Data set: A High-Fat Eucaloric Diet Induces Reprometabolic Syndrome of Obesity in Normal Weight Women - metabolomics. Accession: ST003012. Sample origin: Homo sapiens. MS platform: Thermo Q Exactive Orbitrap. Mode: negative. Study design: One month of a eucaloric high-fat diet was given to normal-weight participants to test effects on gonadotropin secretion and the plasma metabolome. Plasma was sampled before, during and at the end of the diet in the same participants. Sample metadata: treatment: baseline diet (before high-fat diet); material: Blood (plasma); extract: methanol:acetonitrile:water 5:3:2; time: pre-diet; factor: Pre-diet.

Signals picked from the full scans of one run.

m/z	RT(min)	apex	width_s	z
562.994	1.50	1.8e4	3	-
180.041	1.50	1.7e4	2	-
250.000	1.50	1.6e4	3	-
141.026	1.50	2.5e4	3	-
176.046	1.50	1.7e4	14	-
544.953	1.50	1.5e4	2	-
846.944	1.52	3.1e4	5	-
525.006	1.52	2.6e4	4	-
590.989	1.52	2.6e5	6	-
345.016	1.52	2.6e5	9	-
560.979	1.52	9.2e4	6	-
628.966	1.52	8.8e4	5	-
642.982	1.52	7.5e4	5	-
710.970	1.52	7.4e4	5	-
495.007	1.52	7.2e4	7	-
492.991	1.52	5.6e4	8	-
509.022	1.52	5.3e4	6	-
806.989	1.52	3.8e4	4	-
860.959	1.52	2.8e4	5	-
332.004	1.52	2.8e4	5	-
209.999	1.52	2.5e4	9	-
414.007	1.52	2.2e4	4	-
928.947	1.52	1.8e4	2	-
605.005	1.53	4.1e5	6	1
508.986	1.53	3.5e5	8	1
263.013	1.53	3.2e5	11	1
672.993	1.53	1.9e5	6	-
658.978	1.53	1.0e5	6	1
769.011	1.53	9.8e4	5	-
754.998	1.53	7.8e4	4	1
724.985	1.53	6.1e4	4	-
574.994	1.53	5.9e4	6	-
185.017	1.53	5.8e4	8	-
778.957	1.53	5.3e4	5	-
792.972	1.53	5.2e4	6	-
688.012	1.53	5.1e4	5	-
836.999	1.53	4.4e4	3	-
490.981	1.53	4.2e4	9	-
558.968	1.53	2.8e4	6	-
127.008	1.53	2.3e4	5	-
888.990	1.53	2.2e4	3	-
108.005	1.53	2.1e4	12	-
577.010	1.53	1.8e4	4	-
821.003	1.53	1.8e4	4	-
577.977	1.54	1.8e4	4	-
295.089	1.54	1.8e4	3	-
100.008	1.54	1.8e4	3	-
155.070	1.54	1.3e4	3	-
100.998	1.54	1.6e5	2	-
427.019	1.54	1.3e5	9	-
126.995	1.54	1.0e5	7	-
851.014	1.54	4.8e4	5	-
740.981	1.54	4.6e4	6	-
504.997	1.54	4.3e4	5	-
211.008	1.54	3.2e4	11	-
292.003	1.54	3.1e4	10	-
865.029	1.54	3.0e4	3	-
124.014	1.54	2.7e4	1	-
660.935	1.54	2.5e4	6	-
346.019	1.54	2.5e4	10	-
654.987	1.54	2.4e4	4	-
587.000	1.54	2.3e4	3	-
495.974	1.54	2.2e4	4	-
919.000	1.54	2.0e4	2	-
167.057	1.54	2.0e4	4	-
171.027	1.54	1.7e4	3	-
156.066	1.54	1.3e4	5	-
687.008	1.55	2.8e5	6	-
715.039	1.55	1.5e5	5	1
783.027	1.55	9.5e4	6	-
591.993	1.55	3.7e4	6	-
673.996	1.55	3.4e4	5	-
739.001	1.55	3.1e4	4	-
874.975	1.55	2.8e4	5	-
68.781	1.55	2.5e4	4	-
158.938	1.55	2.1e4	4	-
372.987	1.55	1.7e4	4	-
388.030	1.55	3.3e5	7	-
633.036	1.55	3.3e5	6	1
374.015	1.55	3.0e5	7	-
701.024	1.55	2.7e5	6	1
471.034	1.55	5.0e4	5	-
340.990	1.55	4.8e4	11	-
457.019	1.55	4.8e4	6	-
656.997	1.55	4.4e4	4	-
408.978	1.55	2.7e4	10	-
770.014	1.55	2.6e4	5	-
443.004	1.55	2.3e4	4	-
67.224	1.55	1.9e4	4	-
205.073	1.55	1.8e4	3	-
933.017	1.55	1.8e4	2	-
90.008	1.56	2.9e4	5	-
797.043	1.56	4.4e4	5	-
808.946	1.56	3.5e4	4	-
143.022	1.56	2.6e4	9	-
607.010	1.56	2.3e4	4	-
309.105	1.56	1.7e4	3	-
948.991	1.56	1.7e4	3	-
456.018	1.57	1.7e5	7	-
389.032	1.57	6.6e4	7	-
